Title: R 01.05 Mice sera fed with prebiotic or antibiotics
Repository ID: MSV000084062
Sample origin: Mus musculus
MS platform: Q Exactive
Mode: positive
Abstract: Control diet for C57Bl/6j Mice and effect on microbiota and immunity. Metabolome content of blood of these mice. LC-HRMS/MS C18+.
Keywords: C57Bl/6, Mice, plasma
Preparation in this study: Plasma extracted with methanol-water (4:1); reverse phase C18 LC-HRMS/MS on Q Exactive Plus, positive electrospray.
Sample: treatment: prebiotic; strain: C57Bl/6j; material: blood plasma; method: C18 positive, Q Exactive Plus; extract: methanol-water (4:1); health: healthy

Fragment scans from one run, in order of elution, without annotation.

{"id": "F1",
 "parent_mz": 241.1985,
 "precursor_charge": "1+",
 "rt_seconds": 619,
 "peaks": {"75.0269": 43,"93.0374": 100,"115.0578": 6,"116.0531": 23,"200.2017": 6,"241.1987": 31}}

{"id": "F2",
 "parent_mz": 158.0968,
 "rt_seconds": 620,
 "peaks": {"55.9353": 4,"78.9976": 6,"97.0083": 33,"106.9926": 19,"120.0240": 5,"125.0029": 50,"130.0080": 8,"141.0187": 4,"148.0187": 10,"158.0968": 100}}

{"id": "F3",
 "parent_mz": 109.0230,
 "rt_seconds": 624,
 "peaks": {"67.0552": 100,"68.0503": 99,"69.0825": 55,"70.9424": 43,"72.9379": 85,"81.0704": 39,"87.0048": 80}}

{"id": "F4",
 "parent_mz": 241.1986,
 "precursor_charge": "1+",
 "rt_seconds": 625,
 "peaks": {"57.0707": 4,"62.9905": 4,"75.0269": 43,"93.0374": 100,"115.0581": 8,"116.0532": 27,"200.2014": 6,"241.1986": 29}}

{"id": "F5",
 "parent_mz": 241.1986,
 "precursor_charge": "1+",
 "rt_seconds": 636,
 "peaks": {"55.0551": 4,"57.0708": 5,"75.0269": 41,"93.0374": 100,"115.0580": 5,"116.0531": 24,"200.2014": 17,"241.1988": 21}}

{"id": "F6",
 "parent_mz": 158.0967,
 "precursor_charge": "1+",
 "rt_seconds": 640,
 "peaks": {"55.9353": 3,"78.9978": 7,"97.0083": 28,"106.9926": 18,"120.0241": 4,"125.0029": 40,"130.0082": 6,"141.0188": 5,"148.0191": 7,"158.0968": 100}}

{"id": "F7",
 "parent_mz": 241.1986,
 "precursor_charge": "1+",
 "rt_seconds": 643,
 "peaks": {"75.0269": 37,"81.0708": 4,"93.0374": 100,"111.0478": 5,"115.0581": 7,"116.0533": 21,"200.2011": 18,"241.1983": 37}}

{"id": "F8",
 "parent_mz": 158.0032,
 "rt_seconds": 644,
 "peaks": {"78.9977": 15,"97.0083": 68,"106.9926": 44,"117.9604": 5,"120.0238": 7,"125.0030": 100,"130.0087": 16,"141.0180": 8,"148.0184": 23}}

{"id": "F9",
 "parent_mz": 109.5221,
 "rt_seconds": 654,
 "peaks": {"57.6582": 39,"59.1955": 40,"66.4505": 42,"68.6035": 100,"68.9635": 51,"72.9381": 68,"97.2761": 49}}

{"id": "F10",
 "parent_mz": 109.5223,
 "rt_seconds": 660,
 "peaks": {"52.7351": 42,"57.7272": 50,"67.0816": 48,"68.1059": 100,"72.9379": 55,"96.1611": 42,"100.8453": 45,"106.4887": 45}}

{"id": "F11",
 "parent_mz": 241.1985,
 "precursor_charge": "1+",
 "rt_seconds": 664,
 "peaks": {"75.0269": 40,"93.0373": 100,"115.0576": 8,"116.0529": 17,"200.2017": 17,"241.1982": 40}}

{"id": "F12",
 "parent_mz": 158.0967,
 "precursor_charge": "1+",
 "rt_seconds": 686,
 "peaks": {"55.9353": 3,"78.9979": 5,"97.0083": 21,"106.9925": 14,"120.0242": 4,"125.0028": 28,"130.0085": 4,"141.0190": 4,"148.0191": 7,"158.0968": 100}}

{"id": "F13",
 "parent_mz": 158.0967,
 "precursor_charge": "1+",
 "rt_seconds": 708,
 "peaks": {"55.9352": 4,"78.9978": 5,"97.0083": 18,"106.9924": 14,"120.0241": 4,"125.0029": 26,"130.0084": 6,"141.0184": 5,"148.0188": 4,"158.0967": 100}}

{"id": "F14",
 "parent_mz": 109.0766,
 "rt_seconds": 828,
 "peaks": {"68.0502": 6,"72.9380": 5,"80.0769": 2,"109.0766": 100}}

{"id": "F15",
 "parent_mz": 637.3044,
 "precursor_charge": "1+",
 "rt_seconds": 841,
 "peaks": {"55.0551": 10,"57.0707": 100,"83.0498": 75,"105.0703": 10,"147.1168": 39,"337.0240": 43,"393.0863": 17,"525.1801": 15,"581.2408": 11,"637.3038": 90}}

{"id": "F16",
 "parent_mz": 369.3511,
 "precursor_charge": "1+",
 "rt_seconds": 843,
 "peaks": {"55.0550": 20,"67.0550": 21,"81.0705": 41,"95.0861": 36,"105.0701": 18,"107.0860": 19,"109.1014": 33,"147.1166": 31,"161.1322": 21,"369.3513": 100}}

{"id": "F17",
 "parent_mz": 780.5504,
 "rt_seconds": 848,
 "peaks": {"57.0707": 38,"67.0550": 38,"71.0738": 23,"71.0863": 21,"81.0706": 34,"86.0971": 99,"95.0860": 24,"146.9818": 100,"184.0729": 16,"780.5492": 57}}

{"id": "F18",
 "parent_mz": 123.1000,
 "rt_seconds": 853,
 "peaks": {"81.0702": 1,"82.0532": 9,"82.0657": 1,"83.0608": 3,"123.1000": 100}}

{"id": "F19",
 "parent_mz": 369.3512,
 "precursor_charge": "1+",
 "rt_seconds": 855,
 "peaks": {"55.0551": 18,"67.0551": 23,"81.0705": 39,"95.0861": 33,"107.0860": 16,"109.1015": 25,"135.1169": 17,"147.1169": 32,"161.1325": 19,"369.3513": 100}}

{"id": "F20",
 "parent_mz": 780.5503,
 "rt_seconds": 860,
 "peaks": {"57.0707": 42,"67.0551": 41,"71.0737": 22,"71.0863": 17,"81.0705": 43,"86.0971": 100,"95.0861": 24,"146.9819": 99,"184.0731": 20,"780.5504": 61}}

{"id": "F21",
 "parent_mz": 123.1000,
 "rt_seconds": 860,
 "peaks": {"80.0579": 1,"82.0532": 14,"83.0611": 5,"108.0762": 1,"123.1000": 100}}

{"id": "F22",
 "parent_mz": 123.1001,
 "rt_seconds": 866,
 "peaks": {"81.0710": 1,"82.0534": 1,"82.0660": 1,"83.0611": 2,"123.1002": 100}}

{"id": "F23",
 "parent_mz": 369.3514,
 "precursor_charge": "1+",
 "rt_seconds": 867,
 "peaks": {"57.0708": 14,"67.0550": 19,"69.0707": 18,"81.0706": 31,"95.0860": 24,"105.0704": 14,"109.1016": 21,"147.1170": 31,"161.1328": 17,"369.3511": 100}}

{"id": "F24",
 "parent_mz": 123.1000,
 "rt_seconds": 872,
 "peaks": {"68.0789": 1,"82.0533": 1,"82.0656": 1,"83.0609": 2,"95.8556": 1,"123.1000": 100}}

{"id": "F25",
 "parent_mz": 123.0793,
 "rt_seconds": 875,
 "peaks": {"80.0582": 47,"81.0704": 29,"82.0533": 99,"83.0609": 100}}

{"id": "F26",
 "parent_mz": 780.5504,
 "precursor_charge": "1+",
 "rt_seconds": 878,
 "peaks": {"57.0708": 31,"67.0550": 40,"71.0738": 22,"71.0863": 19,"81.0706": 38,"86.0971": 100,"95.0862": 29,"146.9818": 93,"184.0736": 15,"780.5504": 55}}

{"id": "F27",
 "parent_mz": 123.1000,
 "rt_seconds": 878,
 "peaks": {"82.0533": 4,"83.0610": 2,"123.1002": 100}}

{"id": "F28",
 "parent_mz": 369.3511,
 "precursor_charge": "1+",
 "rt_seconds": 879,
 "peaks": {"67.0550": 14,"81.0705": 32,"83.0861": 15,"95.0861": 23,"105.0704": 13,"109.1014": 23,"135.1172": 16,"147.1170": 27,"161.1324": 19,"369.3514": 100}}

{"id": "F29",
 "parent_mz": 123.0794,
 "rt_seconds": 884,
 "peaks": {"69.0272": 48,"83.0612": 100,"95.0561": 37}}

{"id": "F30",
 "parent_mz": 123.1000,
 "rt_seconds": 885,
 "peaks": {"54.0391": 1,"82.0531": 3,"82.0658": 1,"83.0610": 2,"123.1001": 100}}

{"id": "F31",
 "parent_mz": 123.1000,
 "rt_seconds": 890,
 "peaks": {"82.0535": 1,"82.0656": 1,"83.0611": 2,"123.1002": 100}}

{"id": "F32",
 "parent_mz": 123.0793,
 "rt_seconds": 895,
 "peaks": {"82.0532": 100,"83.0611": 24,"108.0759": 5}}

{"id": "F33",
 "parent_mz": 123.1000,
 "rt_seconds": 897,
 "peaks": {"80.0584": 1,"82.0533": 2,"82.0659": 1,"83.0610": 3,"123.1002": 100}}

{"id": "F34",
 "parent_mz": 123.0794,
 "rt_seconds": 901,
 "peaks": {"82.0532": 100,"82.0657": 16,"83.0610": 37}}

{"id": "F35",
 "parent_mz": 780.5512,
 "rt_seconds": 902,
 "peaks": {"57.0708": 38,"67.0550": 44,"71.0737": 24,"71.0863": 19,"81.0706": 34,"86.0971": 96,"95.0862": 29,"146.9819": 100,"184.0738": 20,"780.5506": 61}}

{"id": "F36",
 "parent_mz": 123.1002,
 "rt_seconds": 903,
 "peaks": {"82.0533": 5,"82.0660": 1,"83.0610": 2,"123.1002": 100}}

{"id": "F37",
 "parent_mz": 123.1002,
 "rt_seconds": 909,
 "peaks": {"82.0533": 17,"83.0610": 2,"123.1002": 100}}

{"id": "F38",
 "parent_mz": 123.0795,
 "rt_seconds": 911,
 "peaks": {"67.0827": 6,"80.0582": 12,"82.0533": 100,"83.0613": 34,"88.9806": 6,"114.0078": 6}}

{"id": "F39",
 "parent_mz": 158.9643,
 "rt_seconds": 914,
 "peaks": {"58.0661": 5,"72.0453": 13,"90.9773": 100}}

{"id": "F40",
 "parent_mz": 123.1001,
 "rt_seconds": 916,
 "peaks": {"80.0582": 1,"82.0532": 1,"82.0659": 1,"82.0741": 1,"83.0610": 2,"123.1003": 100}}

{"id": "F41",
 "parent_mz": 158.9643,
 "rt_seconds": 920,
 "peaks": {"90.9774": 100}}

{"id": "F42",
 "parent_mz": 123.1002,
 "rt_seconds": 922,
 "peaks": {"80.0582": 1,"82.0530": 1,"82.0659": 1,"83.0609": 1,"123.1002": 100}}

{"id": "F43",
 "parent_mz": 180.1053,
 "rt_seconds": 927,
 "peaks": {"57.9356": 3,"60.0817": 36,"78.9855": 2,"96.9958": 38,"98.9616": 2,"116.9723": 8,"120.0115": 6,"138.0918": 2,"139.9876": 8,"180.1053": 100}}

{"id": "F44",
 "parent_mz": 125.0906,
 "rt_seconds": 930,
 "peaks": {"52.8019": 6,"53.4610": 5,"68.0516": 6,"75.5414": 6,"99.5718": 5,"125.0907": 100}}

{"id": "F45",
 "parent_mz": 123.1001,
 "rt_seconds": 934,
 "peaks": {"82.0658": 2,"83.0612": 2,"108.0766": 1,"123.1003": 100}}

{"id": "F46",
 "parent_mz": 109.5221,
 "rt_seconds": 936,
 "peaks": {"52.6208": 61,"69.0223": 100,"71.9410": 70,"92.4900": 57}}

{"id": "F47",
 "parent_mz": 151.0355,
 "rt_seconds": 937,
 "peaks": {"87.0047": 29,"88.0049": 76,"97.0101": 37,"110.0204": 18,"111.0207": 100,"113.9641": 50,"115.9644": 76,"131.9744": 16,"133.9748": 25,"138.9802": 20}}

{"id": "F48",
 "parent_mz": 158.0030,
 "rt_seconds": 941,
 "peaks": {"55.9353": 25,"78.9978": 16,"97.0082": 60,"106.9925": 46,"117.9599": 7,"120.0240": 9,"125.0029": 100,"128.9512": 6,"130.0083": 12,"148.0187": 17}}

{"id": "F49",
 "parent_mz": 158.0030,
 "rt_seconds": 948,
 "peaks": {"55.9353": 42,"72.9379": 10,"78.9977": 18,"97.0082": 64,"106.9924": 51,"120.0238": 8,"125.0028": 100,"128.9510": 11,"130.0081": 8,"148.0186": 13}}

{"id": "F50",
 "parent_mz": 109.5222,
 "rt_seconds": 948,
 "peaks": {"72.9379": 100,"87.0049": 61,"90.9484": 34,"100.9927": 29}}

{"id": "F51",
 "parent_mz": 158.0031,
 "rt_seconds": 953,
 "peaks": {"55.9353": 53,"72.9380": 12,"78.9978": 19,"97.0083": 63,"106.9925": 50,"125.0029": 100,"128.9511": 16,"135.9457": 8,"146.9618": 8,"148.0187": 10}}

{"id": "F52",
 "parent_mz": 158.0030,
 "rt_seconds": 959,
 "peaks": {"55.9353": 70,"72.9380": 12,"78.9978": 17,"97.0082": 58,"106.9925": 49,"125.0028": 100,"128.9510": 18,"135.9455": 10,"146.9615": 11,"153.9562": 7}}

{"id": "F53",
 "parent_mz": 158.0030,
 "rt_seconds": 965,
 "peaks": {"55.9353": 81,"72.9379": 11,"78.9977": 18,"90.9484": 9,"97.0082": 68,"106.9924": 53,"125.0028": 100,"128.9510": 23,"135.9456": 11,"146.9615": 15}}

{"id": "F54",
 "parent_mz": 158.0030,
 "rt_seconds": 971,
 "peaks": {"55.9353": 79,"72.9379": 14,"78.9977": 16,"90.9485": 9,"97.0083": 62,"106.9924": 46,"125.0029": 100,"128.9511": 22,"135.9455": 14,"146.9616": 16}}

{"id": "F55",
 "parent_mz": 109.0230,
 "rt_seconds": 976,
 "peaks": {"55.9353": 16,"67.0550": 7,"70.9426": 21,"72.9379": 63,"86.0071": 43,"87.0047": 100,"88.9531": 11,"90.9484": 34,"95.0121": 6,"96.0100": 13}}

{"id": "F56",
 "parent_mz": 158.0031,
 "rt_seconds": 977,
 "peaks": {"55.9353": 74,"72.9379": 12,"78.9978": 15,"97.0082": 67,"106.9925": 48,"125.0028": 100,"128.9511": 19,"135.9456": 14,"146.9615": 15,"153.9559": 8}}

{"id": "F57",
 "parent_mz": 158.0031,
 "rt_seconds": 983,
 "peaks": {"55.9353": 69,"72.9379": 9,"78.9978": 18,"97.0082": 61,"106.9925": 48,"111.9688": 9,"125.0029": 100,"128.9512": 17,"135.9456": 10,"146.9617": 12}}

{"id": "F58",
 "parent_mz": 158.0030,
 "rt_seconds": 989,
 "peaks": {"55.9353": 56,"72.9379": 9,"78.9978": 15,"97.0082": 61,"106.9925": 48,"111.9687": 11,"125.0028": 100,"128.9510": 16,"135.9456": 11,"146.9615": 11}}

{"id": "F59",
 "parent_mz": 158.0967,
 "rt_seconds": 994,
 "peaks": {"55.9353": 83,"72.9379": 13,"78.9978": 14,"97.0082": 63,"106.9924": 42,"125.0028": 100,"128.9510": 22,"135.9455": 15,"146.9616": 16,"158.0966": 48}}

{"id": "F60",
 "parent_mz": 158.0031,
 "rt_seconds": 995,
 "peaks": {"55.9353": 61,"72.9380": 11,"78.9978": 16,"97.0082": 70,"106.9925": 52,"111.9688": 14,"125.0029": 100,"128.9510": 17,"135.9456": 9,"146.9616": 13}}

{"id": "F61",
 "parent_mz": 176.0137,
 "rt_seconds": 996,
 "peaks": {"55.9353": 45,"78.9977": 12,"97.0082": 47,"106.9925": 47,"125.0029": 100,"128.9511": 29,"135.9455": 15,"146.9617": 23,"158.0032": 26,"176.0138": 13}}

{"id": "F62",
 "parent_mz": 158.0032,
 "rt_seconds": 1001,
 "peaks": {"55.9353": 53,"70.9426": 8,"72.9378": 9,"78.9978": 14,"97.0082": 64,"106.9925": 45,"111.9689": 12,"125.0029": 100,"128.9511": 14,"146.9613": 9}}

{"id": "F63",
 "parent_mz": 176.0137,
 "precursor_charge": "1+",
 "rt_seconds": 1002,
 "peaks": {"55.9353": 52,"88.9692": 11,"97.0082": 47,"106.9925": 51,"125.0029": 100,"128.9511": 31,"135.9455": 11,"146.9616": 22,"158.0030": 25,"176.0136": 15}}

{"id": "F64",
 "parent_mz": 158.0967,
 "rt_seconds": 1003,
 "peaks": {"55.9353": 70,"72.9380": 13,"97.0082": 61,"106.9925": 44,"111.9688": 12,"125.0029": 100,"128.9511": 21,"135.9456": 12,"146.9616": 16,"158.0967": 50}}

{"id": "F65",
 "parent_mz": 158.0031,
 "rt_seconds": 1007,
 "peaks": {"55.9353": 59,"72.9379": 10,"78.9977": 16,"97.0082": 68,"106.9925": 44,"111.9688": 14,"125.0028": 100,"128.9511": 16,"135.9456": 8,"146.9616": 12}}

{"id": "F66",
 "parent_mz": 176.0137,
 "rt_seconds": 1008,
 "peaks": {"55.9353": 50,"78.9978": 12,"97.0082": 42,"106.9925": 43,"125.0028": 100,"128.9510": 31,"135.9455": 16,"146.9617": 21,"158.0031": 24,"176.0137": 14}}

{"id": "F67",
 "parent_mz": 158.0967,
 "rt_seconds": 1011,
 "peaks": {"55.9353": 69,"72.9379": 13,"78.9977": 13,"97.0082": 61,"106.9925": 46,"111.9688": 15,"125.0028": 100,"128.9511": 19,"146.9614": 15,"158.0966": 48}}

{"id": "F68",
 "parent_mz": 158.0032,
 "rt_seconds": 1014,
 "peaks": {"55.9353": 45,"72.9380": 8,"78.9978": 15,"97.0082": 58,"106.9924": 42,"111.9689": 14,"125.0029": 100,"128.9510": 13,"135.9458": 7,"146.9615": 11}}

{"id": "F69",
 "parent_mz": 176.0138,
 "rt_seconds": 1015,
 "peaks": {"55.9353": 49,"78.9978": 9,"97.0082": 51,"106.9925": 46,"125.0029": 100,"128.9511": 31,"135.9458": 15,"146.9615": 22,"158.0030": 24,"176.0138": 12}}

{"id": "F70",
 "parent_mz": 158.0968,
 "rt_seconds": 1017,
 "peaks": {"55.9353": 67,"72.9380": 13,"78.9978": 14,"97.0083": 67,"106.9925": 44,"111.9689": 15,"125.0029": 100,"128.9511": 20,"146.9615": 13,"158.0967": 50}}

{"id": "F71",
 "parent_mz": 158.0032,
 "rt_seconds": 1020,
 "peaks": {"55.9353": 44,"70.9427": 10,"72.9380": 10,"78.9978": 13,"97.0083": 62,"106.9925": 41,"111.9689": 13,"125.0029": 100,"128.9511": 14,"146.9615": 9}}

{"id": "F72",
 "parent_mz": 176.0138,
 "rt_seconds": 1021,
 "peaks": {"55.9353": 48,"97.0082": 46,"106.9925": 51,"125.0029": 100,"128.9511": 33,"135.9455": 14,"146.9617": 20,"153.9559": 11,"158.0031": 24,"176.0138": 14}}

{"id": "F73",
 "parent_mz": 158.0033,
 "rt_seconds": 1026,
 "peaks": {"55.9353": 46,"70.9426": 12,"78.9978": 13,"97.0082": 64,"106.9925": 50,"111.9688": 17,"125.0029": 100,"128.9511": 13,"135.9455": 7,"146.9616": 10}}

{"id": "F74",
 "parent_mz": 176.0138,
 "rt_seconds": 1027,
 "peaks": {"55.9353": 51,"78.9978": 11,"97.0083": 46,"106.9925": 51,"125.0029": 100,"128.9511": 30,"135.9456": 15,"146.9615": 22,"158.0032": 24,"176.0138": 14}}

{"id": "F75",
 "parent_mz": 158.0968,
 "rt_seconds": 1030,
 "peaks": {"55.9353": 67,"78.9978": 12,"97.0082": 64,"106.9925": 48,"111.9688": 21,"125.0029": 100,"128.9511": 20,"135.9456": 13,"146.9615": 16,"158.0966": 56}}

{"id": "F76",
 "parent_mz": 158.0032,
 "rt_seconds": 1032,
 "peaks": {"55.9353": 46,"70.9426": 11,"78.9977": 13,"97.0082": 62,"106.9925": 44,"111.9688": 18,"125.0029": 100,"128.9512": 12,"129.9793": 8,"146.9616": 10}}

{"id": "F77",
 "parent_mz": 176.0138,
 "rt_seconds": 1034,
 "peaks": {"55.9353": 48,"78.9979": 11,"97.0082": 50,"106.9925": 48,"125.0029": 100,"128.9511": 28,"135.9455": 13,"146.9615": 23,"158.0030": 29,"176.0134": 14}}

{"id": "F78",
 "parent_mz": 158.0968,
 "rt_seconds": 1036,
 "peaks": {"55.9353": 67,"72.9379": 12,"78.9978": 14,"97.0082": 65,"106.9925": 44,"111.9689": 17,"125.0029": 100,"128.9511": 19,"146.9615": 15,"158.0966": 48}}

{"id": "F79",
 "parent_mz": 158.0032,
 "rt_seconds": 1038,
 "peaks": {"55.9353": 47,"70.9426": 11,"78.9978": 14,"97.0082": 60,"106.9925": 45,"111.9688": 17,"125.0029": 100,"128.9511": 15,"129.9793": 10,"135.9456": 9}}

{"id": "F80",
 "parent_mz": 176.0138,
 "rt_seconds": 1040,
 "peaks": {"55.9353": 46,"72.9379": 10,"97.0083": 45,"106.9925": 46,"125.0029": 100,"128.9511": 30,"135.9456": 15,"146.9617": 23,"158.0032": 26,"176.0135": 13}}

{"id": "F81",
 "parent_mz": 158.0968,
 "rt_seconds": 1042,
 "peaks": {"55.9353": 66,"70.9426": 12,"78.9978": 13,"97.0083": 62,"106.9925": 48,"111.9689": 18,"125.0029": 100,"128.9511": 16,"146.9616": 13,"158.0967": 54}}

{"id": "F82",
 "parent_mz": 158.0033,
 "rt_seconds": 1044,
 "peaks": {"55.9353": 45,"70.9427": 13,"72.9380": 8,"78.9979": 13,"97.0083": 64,"106.9925": 43,"111.9689": 20,"125.0029": 100,"128.9510": 14,"146.9616": 9}}

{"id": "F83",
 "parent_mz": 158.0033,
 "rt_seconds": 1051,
 "peaks": {"55.9353": 42,"70.9426": 11,"78.9977": 12,"97.0082": 59,"106.9925": 43,"111.9689": 19,"125.0029": 100,"128.9511": 13,"129.9792": 7,"135.9456": 8}}

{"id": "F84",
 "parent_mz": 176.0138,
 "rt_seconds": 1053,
 "peaks": {"55.9353": 50,"97.0083": 45,"106.9925": 54,"125.0029": 100,"128.9510": 29,"135.9456": 15,"146.9616": 17,"153.9558": 10,"158.0031": 30,"176.0134": 16}}

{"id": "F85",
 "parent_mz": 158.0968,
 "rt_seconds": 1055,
 "peaks": {"55.9353": 56,"70.9426": 12,"78.9978": 13,"97.0082": 69,"106.9924": 46,"111.9688": 21,"125.0028": 100,"128.9511": 16,"146.9616": 14,"158.0966": 57}}

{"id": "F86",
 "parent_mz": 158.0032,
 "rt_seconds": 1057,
 "peaks": {"55.9353": 41,"70.9426": 12,"78.9978": 15,"97.0082": 60,"106.9925": 44,"111.9688": 19,"125.0029": 100,"128.9512": 11,"129.9792": 7,"146.9617": 8}}

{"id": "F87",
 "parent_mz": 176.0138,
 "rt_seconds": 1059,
 "peaks": {"55.9353": 42,"78.9979": 10,"97.0082": 50,"106.9925": 47,"125.0029": 100,"128.9510": 26,"135.9457": 16,"146.9616": 21,"158.0030": 26,"176.0137": 13}}

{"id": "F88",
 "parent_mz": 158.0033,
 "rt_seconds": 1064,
 "peaks": {"55.9353": 37,"70.9427": 13,"78.9978": 12,"97.0082": 60,"106.9925": 41,"111.9688": 20,"125.0029": 100,"128.9510": 10,"129.9792": 7,"146.9616": 8}}

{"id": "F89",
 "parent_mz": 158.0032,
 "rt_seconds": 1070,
 "peaks": {"55.9353": 40,"70.9427": 15,"72.9379": 7,"78.9978": 12,"97.0083": 65,"106.9925": 47,"111.9689": 22,"125.0029": 100,"128.9511": 9,"129.9792": 9}}

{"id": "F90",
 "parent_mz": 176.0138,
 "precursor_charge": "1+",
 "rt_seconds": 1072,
 "peaks": {"55.9353": 47,"78.9978": 11,"97.0083": 53,"106.9926": 50,"125.0030": 100,"128.9511": 29,"135.9456": 13,"146.9617": 21,"158.0033": 27,"176.0138": 11}}

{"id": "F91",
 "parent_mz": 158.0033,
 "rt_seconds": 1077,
 "peaks": {"55.9353": 45,"70.9426": 12,"78.9978": 13,"97.0083": 71,"106.9925": 49,"111.9689": 18,"125.0029": 100,"128.9511": 13,"129.9792": 9,"146.9615": 10}}

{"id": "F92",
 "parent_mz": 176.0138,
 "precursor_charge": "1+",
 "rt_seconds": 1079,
 "peaks": {"55.9353": 38,"78.9977": 10,"97.0082": 44,"106.9924": 45,"125.0028": 100,"128.9510": 21,"135.9457": 12,"146.9616": 17,"158.0031": 20,"176.0136": 11}}
